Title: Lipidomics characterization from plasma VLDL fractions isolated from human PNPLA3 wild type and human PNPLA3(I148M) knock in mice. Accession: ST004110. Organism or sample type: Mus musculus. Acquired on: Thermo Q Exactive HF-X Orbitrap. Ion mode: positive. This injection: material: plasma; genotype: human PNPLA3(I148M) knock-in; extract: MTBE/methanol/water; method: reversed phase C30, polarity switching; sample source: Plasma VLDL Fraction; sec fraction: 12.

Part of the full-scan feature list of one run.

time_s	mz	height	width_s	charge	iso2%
664	335.2190	1.1e5	67	-	-
665	924.2708	2.4e5	6	1	67
665	222.1348	1.1e5	211	-	-
667	337.1379	9.5e4	4	-	-
668	671.6089	1.3e5	31	-	-
668	271.1765	9.8e4	52	-	-
668	341.2297	9.8e4	20	-	-
668	353.2295	9.0e4	10	-	-
672	208.1332	1.3e5	215	-	-
674	457.2771	1.8e5	171	-	-
674	327.2016	9.7e4	77	-	-
674	256.0869	9.1e4	53	-	-
676	327.3005	9.4e4	10	-	-
676	281.1599	9.2e4	7	-	-
676	321.2641	9.1e4	66	-	-
676	264.1810	9.1e4	20	-	-
676	717.5554	9.0e4	16	-	-
677	280.1760	1.2e5	350	-	-
677	245.1362	9.7e4	23	-	-
678	345.0471	9.5e4	29	-	-
678	266.2226	9.0e4	11	-	-
679	242.1610	1.1e5	126	-	-
679	551.2405	9.4e4	11	-	-
679	204.1239	9.2e4	91	-	-
680	306.0312	9.3e4	21	-	-
681	338.2173	1.0e5	277	-	-
681	235.1184	1.0e5	30	-	-
681	207.1492	9.1e4	19	-	-
682	432.2382	9.2e4	24	-	-
683	353.1932	9.3e4	10	-	-
684	227.1005	1.2e5	259	-	-
684	228.1456	1.1e5	341	-	-
684	211.1440	9.0e4	81	-	-
684	305.0290	9.5e4	11	-	-
685	249.1462	1.1e5	108	-	-
685	235.1914	1.0e5	41	-	-
685	577.5670	9.5e4	45	-	-
686	746.6616	1.1e5	8	-	-
686	689.5244	1.0e5	22	-	-
688	540.5356	1.8e5	21	-	-
689	432.2381	1.0e5	4	-	-
690	265.0907	1.2e5	79	-	-
690	307.1879	9.2e4	40	-	-
691	323.1455	1.0e5	233	-	-
691	674.6201	1.1e5	48	-	-
691	268.1020	1.0e5	79	-	-
691	673.5293	9.2e4	39	-	-
692	221.1012	9.4e4	23	-	-
693	393.3398	1.7e5	10	-	-
695	782.5699	1.2e5	11	-	-
695	328.2845	1.0e5	28	-	-
699	266.1965	1.1e5	247	-	-
699	369.2977	1.6e5	123	-	-
700	517.2565	1.3e5	74	-	-
700	364.3052	1.1e5	32	-	-
700	563.5334	1.0e5	11	-	-
700	287.1827	9.9e4	31	-	-
700	201.1234	9.4e4	29	-	-
701	313.1618	1.2e5	127	-	-
702	240.1899	9.8e4	41	-	-
702	409.3717	9.6e4	24	-	-
704	253.1772	1.0e5	24	-	-
705	293.2697	1.1e5	198	-	-
706	508.5818	1.3e5	8	-	-
706	760.6671	1.3e5	196	-	-
706	345.0471	9.0e4	19	-	-
706	337.1981	9.5e4	4	-	-
706	546.2854	9.1e4	29	-	-
708	321.2036	9.3e4	65	-	-
709	325.1980	1.6e5	288	-	-
710	280.0966	9.3e4	47	-	-
711	226.0120	1.2e5	11	-	-
713	295.2242	1.1e5	218	-	-
714	263.1865	1.1e5	27	-	-
714	270.1558	1.1e5	234	-	-
715	227.2117	9.2e4	20	-	-
715	212.1757	9.2e4	27	-	-
716	350.2980	1.5e5	257	-	-
716	343.2243	1.2e5	78	-	-
716	356.2851	1.1e5	81	-	-
716	295.2127	1.1e5	173	-	-
717	232.1545	1.8e5	285	-	-
717	257.1358	1.5e5	151	-	-
717	339.0514	9.4e4	5	-	-
717	211.1439	9.4e4	8	-	-
718	213.0981	1.7e5	224	-	-
718	294.9388	1.7e5	51	-	-
718	309.2032	1.4e5	87	-	-
719	210.1602	1.6e5	266	-	-
719	308.2431	1.3e5	346	-	-
719	353.9359	9.5e4	19	-	-
720	212.1586	1.8e5	259	-	-
720	313.1166	1.3e5	282	-	-
720	311.2556	1.3e5	154	-	-
720	429.3187	1.3e5	88	-	-
720	801.7283	1.3e5	6	-	-
720	747.5661	1.1e5	57	-	-
720	240.1898	1.1e5	23	-	-
720	235.1916	1.0e5	5	-	-
720	487.3609	9.2e4	10	-	-
720	318.3002	9.0e4	22	-	-
721	732.6900	1.1e5	10	-	-
721	309.1672	1.1e5	291	-	-
721	333.1525	9.5e4	14	-	-
721	293.1969	9.2e4	8	-	-
722	847.6043	1.1e5	6	-	-
722	834.6163	9.2e4	11	-	-
722	231.1591	1.2e5	242	-	-
722	685.5691	1.2e5	7	-	-
722	256.0866	9.6e4	6	-	-
723	339.2138	1.3e5	225	-	-
723	307.2489	1.1e5	168	-	-
723	225.1960	1.0e5	166	-	-
723	386.3415	9.8e4	12	-	-
723	239.0801	9.8e4	88	-	-
723	201.1234	9.1e4	13	-	-
724	240.1809	1.1e5	21	-	-
724	353.2296	1.0e5	26	-	-
724	306.0310	1.0e5	9	-	-
724	413.3235	9.5e4	34	-	-
724	378.3206	9.3e4	10	-	-
725	758.6771	2.7e5	23	-	-
725	207.1492	1.2e5	18	-	-
726	508.5819	2.7e5	8	1	-
726	294.1549	1.8e5	205	-	-
726	293.2087	1.3e5	162	-	-
726	381.3401	9.1e4	4	-	-
727	210.1794	1.6e5	224	-	-
727	776.5734	1.0e5	36	-	-
728	432.2382	1.0e5	34	-	-
729	496.3849	1.6e5	119	-	-
729	240.1529	1.4e5	323	-	-
729	385.2924	1.4e5	68	-	-
729	255.0749	1.1e5	125	-	-
729	689.5241	1.2e5	11	-	-
729	747.5668	1.1e5	10	-	-
729	264.1809	1.0e5	7	-	-
729	280.0966	9.6e4	11	-	-
730	800.7259	1.9e5	18	-	-
730	723.7083	1.3e5	12	-	-
730	421.3518	1.2e5	230	-	-
730	724.7042	1.2e5	12	-	-
731	705.5903	3.6e5	32	1	-
731	731.6886	3.6e5	26	-	-
731	755.6775	3.1e5	28	1	-
731	547.3995	2.0e5	8	-	-
731	283.2243	2.0e5	392	-	-
731	665.6017	1.4e5	15	-	-
731	224.9127	1.4e5	11	-	-
731	233.1537	1.3e5	241	-	-
732	787.7098	1.5e5	18	-	-
732	204.1595	1.2e5	353	-	-
733	293.2085	1.2e5	7	-	-
733	405.1256	1.2e5	5	-	-
733	204.1238	9.3e4	17	-	-
734	306.2717	2.4e5	333	-	-
734	663.6401	2.0e5	24	-	-
734	551.2406	1.8e5	14	-	-
734	231.1200	1.5e5	41	-	-
734	335.2553	1.1e5	66	-	-
734	535.5026	1.0e5	10	-	-
735	556.5302	2.8e5	13	-	-
735	755.5558	2.6e5	11	-	-
735	746.6978	2.5e5	17	-	-
735	647.6451	2.1e5	12	-	-
735	207.0852	1.5e5	227	-	-
735	720.5177	1.2e5	5	-	-
735	291.2535	1.2e5	141	-	-
735	313.1166	1.2e5	53	-	-
735	367.1707	1.2e5	11	-	-
736	339.1385	3.2e5	12	-	-
736	279.1062	3.0e5	11	-	-
736	577.5670	1.8e5	32	-	-
736	276.1067	1.8e5	57	-	-
736	333.2396	1.5e5	72	-	-
736	776.6970	1.3e5	21	-	-
736	210.0853	1.2e5	6	-	-
736	226.0120	1.1e5	12	-	-
737	757.6202	3.9e5	4	2	-
737	546.4881	3.6e5	6	-	-
737	700.6362	3.4e5	24	-	-
737	265.0905	2.8e5	10	-	-
737	325.1614	2.8e5	24	-	-
737	381.1493	2.5e5	15	-	-
737	339.1772	2.3e5	11	-	-
737	375.3892	2.1e5	5	-	-
737	240.1451	2.1e5	61	-	-
737	268.1021	2.0e5	11	-	-
737	282.1172	1.9e5	15	-	-
737	241.0695	1.9e5	16	-	-
737	297.1219	1.8e5	176	-	-
737	512.3013	1.8e5	18	-	-
737	257.1721	1.8e5	61	-	-
737	211.0926	1.8e5	97	-	-
737	311.1441	1.7e5	13	-	-
737	265.1268	1.3e5	11	-	-
737	240.1084	1.1e5	12	-	-
737	331.0314	1.1e5	5	-	-
737	277.2017	9.1e4	10	-	-
737	832.5857	3.9e5	7	1	-
737	393.4220	3.0e5	7	-	-
737	477.4782	2.8e5	242	-	-
737	388.8004	2.7e5	8	-	-
737	252.1809	2.3e5	65	-	-
737	381.2973	2.0e5	5	-	-
737	228.1456	1.5e5	54	-	-
737	244.1404	1.5e5	172	-	-
737	998.2897	1.5e5	4	-	-
737	1021.8527	1.4e5	10	-	-
737	323.1452	1.3e5	18	-	-
737	414.2696	1.3e5	44	-	-
737	203.1503	1.3e5	217	-	-
737	390.2974	1.3e5	12	-	-
737	215.1754	1.1e5	328	-	-
737	246.1209	9.0e4	9	-	-
738	281.1219	2.9e5	12	-	-
738	799.7219	2.6e5	9	1	-
738	224.9105	2.3e5	12	-	-
738	739.5898	2.2e5	7	-	-
738	266.1473	1.8e5	19	-	-
738	266.1727	1.8e5	56	-	-
738	725.7237	1.5e5	23	-	-
738	248.0451	1.5e5	8	-	-
738	546.2852	1.5e5	24	-	-
738	430.3641	1.5e5	42	-	-
738	281.1720	1.4e5	155	-	-
738	337.1603	1.4e5	18	-	-
738	557.5335	1.4e5	8	-	-
738	452.3579	1.3e5	35	-	-
738	323.2188	1.3e5	251	-	-
738	209.1648	1.2e5	7	-	-
738	240.1529	1.1e5	5	-	-
739	339.3451	3.5e5	12	-	-
739	353.1544	2.9e5	11	-	-
739	344.1760	2.5e5	15	-	-
739	319.1725	2.4e5	27	-	-
739	669.6208	2.2e5	30	-	-
739	750.7231	2.1e5	19	-	-
739	720.6375	2.0e5	5	-	-
739	246.2427	1.9e5	54	-	-
739	327.1775	1.9e5	39	-	-
739	231.1349	1.9e5	27	-	-
739	665.6009	1.8e5	46	-	-
739	309.2278	1.8e5	63	-	-
739	761.6891	1.7e5	16	-	-
739	736.6353	1.5e5	7	-	-
739	201.1597	1.5e5	83	-	-
739	283.1874	1.5e5	187	-	-
739	287.1465	1.5e5	145	-	-
739	224.1500	1.4e5	291	-	-
739	214.0498	1.4e5	19	-	-
739	295.2491	1.2e5	163	-	-
739	708.6464	1.2e5	12	-	-
739	340.3322	1.1e5	35	-	-
739	547.4910	1.0e5	6	-	-
739	235.1913	9.5e4	7	-	-
740	753.7194	3.7e5	22	1	-
740	814.7144	2.9e5	21	-	-
740	798.7196	2.8e5	20	-	-
740	215.0791	2.4e5	369	-	-
740	443.1829	2.0e5	81	-	-
740	839.7924	2.0e5	16	-	-
740	227.1002	1.8e5	22	-	-
740	749.7240	1.8e5	20	-	-
740	822.6000	1.8e5	3	-	-
740	855.7410	1.7e5	16	-	-
740	254.1609	1.7e5	233	-	-
740	297.2033	1.6e5	160	-	-
740	239.1043	1.5e5	3	-	-
740	267.1568	1.5e5	293	-	-
740	214.1801	1.3e5	50	-	-
740	549.4817	1.2e5	7	-	-
741	875.7559	1.9e5	5	-	-
741	256.0868	1.6e5	11	-	-
741	280.0966	1.5e5	36	-	-
742	346.3331	1.6e5	7	-	-
742	204.1173	1.4e5	186	-	-
742	267.1929	1.3e5	191	-	-
742	437.1932	1.3e5	9	-	-
742	409.2547	1.2e5	14	-	-
743	769.6917	3.8e5	28	-	-
743	710.6159	3.6e5	30	-	-
743	860.7649	3.3e5	26	-	-
743	725.6875	2.9e5	8	-	-
743	741.5527	2.2e5	5	-	-
743	786.6847	2.0e5	11	-	-
743	291.2536	1.1e5	29	-	-
743	271.1763	1.0e5	12	-	-
743	786.5245	2.3e5	8	-	-
743	815.7147	2.1e5	23	-	-
743	751.6319	1.8e5	12	-	-
743	785.6882	1.7e5	8	-	-
743	726.6110	1.6e5	14	-	-
743	249.1459	1.2e5	6	-	-
743	208.1695	1.2e5	7	-	-
743	217.1199	9.4e4	6	-	-
744	760.6707	3.9e5	10	-	-
744	337.2343	1.5e5	157	-	-
744	231.1200	1.4e5	44	-	-
744	309.1672	1.4e5	30	-	-
744	353.9357	1.0e5	6	-	-
744	364.3050	1.0e5	6	-	-
744	261.1960	9.5e4	10	-	-
744	239.0801	9.1e4	27	-	-
745	384.3471	1.6e5	27	-	-
746	257.1606	1.7e5	253	-	-
747	739.5976	3.1e5	9	1	-
747	730.6827	1.8e5	11	-	-
747	541.4507	1.5e5	49	-	-
747	343.2241	1.2e5	43	-	-
747	294.2276	9.1e4	6	-	-
748	264.1811	9.6e4	4	-	-
749	265.1772	1.0e5	13	-	-
750	281.1601	1.1e5	12	-	-
750	550.5391	9.5e4	24	-	-
752	208.1332	1.0e5	39	-	-
752	245.1360	9.7e4	5	-	-
752	330.0312	1.4e5	49	-	-
752	776.5733	1.1e5	10	-	-
752	254.1691	9.4e4	15	-	-
753	255.1061	3.7e5	43	-	-
753	248.1240	1.5e5	47	-	-
753	249.1462	1.0e5	17	-	-
753	318.3002	9.1e4	18	-	-
754	256.0869	1.2e5	19	-	-
754	287.1826	1.2e5	22	-	-
754	512.3012	1.1e5	27	-	-
754	212.1757	1.0e5	10	-	-
754	281.2335	9.2e4	8	-	-
755	240.1898	1.2e5	36	-	-
755	240.1705	1.1e5	16	-	-
756	542.4266	1.3e5	30	-	-
756	335.2191	9.8e4	11	-	-
757	408.3320	1.1e5	43	-	-
757	344.0469	1.1e5	38	-	-
758	290.2337	1.5e5	242	-	-
758	329.0291	1.1e5	42	-	-
758	551.2409	9.4e4	19	-	-
758	378.3212	9.4e4	10	-	-
758	215.1755	9.1e4	14	-	-
759	277.2019	9.4e4	24	-	-
759	209.1648	1.2e5	24	-	-
759	266.1384	9.3e4	28	-	-
760	808.5857	3.1e5	11	1	-
760	494.4762	1.3e5	44	-	-
760	331.2091	9.8e4	9	-	-
760	432.2383	9.5e4	6	-	-
761	251.1252	1.1e5	45	-	-
762	266.1476	9.7e4	6	-	-
762	337.1378	9.5e4	9	-	-
766	356.2851	1.3e5	37	-	-
766	271.1765	1.0e5	8	-	-
767	204.1239	1.0e5	23	-	-
767	651.5671	2.5e5	22	-	-
767	256.1907	1.2e5	38	-	-
767	309.1304	1.2e5	47	-	-
767	689.5251	9.0e4	20	-	-
768	211.1440	9.5e4	16	-	-
770	297.1669	1.4e5	348	-	-
770	780.5520	1.4e5	4	-	-
770	242.1610	9.2e4	17	-	-
770	706.5940	9.0e4	13	-	-
771	466.4044	2.2e5	44	1	-
771	356.9092	1.4e5	42	-	-
771	323.2188	1.3e5	46	-	-
771	295.2491	1.2e5	37	-	-
771	295.2241	1.1e5	36	-	-
771	238.1659	1.0e5	34	-	-
771	263.1864	9.7e4	5	-	-
771	201.1233	9.3e4	9	-	-
771	224.9087	9.1e4	8	-	-
772	302.2336	1.3e5	57	-	-
772	331.0315	9.0e4	22	-	-
773	372.2800	1.0e5	20	-	-
773	225.1604	9.4e4	15	-	-
774	765.5392	1.5e5	16	-	-
774	833.5698	2.7e5	20	-	-
774	666.4635	2.1e5	19	-	-
774	722.5285	1.9e5	21	-	-
774	700.6393	1.3e5	22	-	-
774	337.1376	1.0e5	8	-	-
774	271.1877	1.0e5	9	-	-
774	205.0747	9.0e4	6	-	-
775	432.2803	1.3e5	41	-	-
776	737.5097	2.3e5	17	-	-
776	699.6399	1.7e5	18	-	-
776	294.9388	1.3e5	40	-	-
776	563.5335	9.9e4	40	-	-
776	803.5002	9.1e4	8	-	-
777	792.5427	2.4e5	19	1	-
777	268.1761	1.7e5	179	-	-
777	645.4981	1.3e5	11	-	-
777	750.5242	1.2e5	11	-	-
777	721.6218	1.1e5	6	-	-
777	307.2488	1.0e5	42	-	-
778	265.0906	1.1e5	6	-	-
779	834.5736	1.8e5	18	-	-
779	722.5020	1.5e5	12	-	-
779	269.1970	1.5e5	78	-	-
779	257.1359	1.5e5	48	-	-
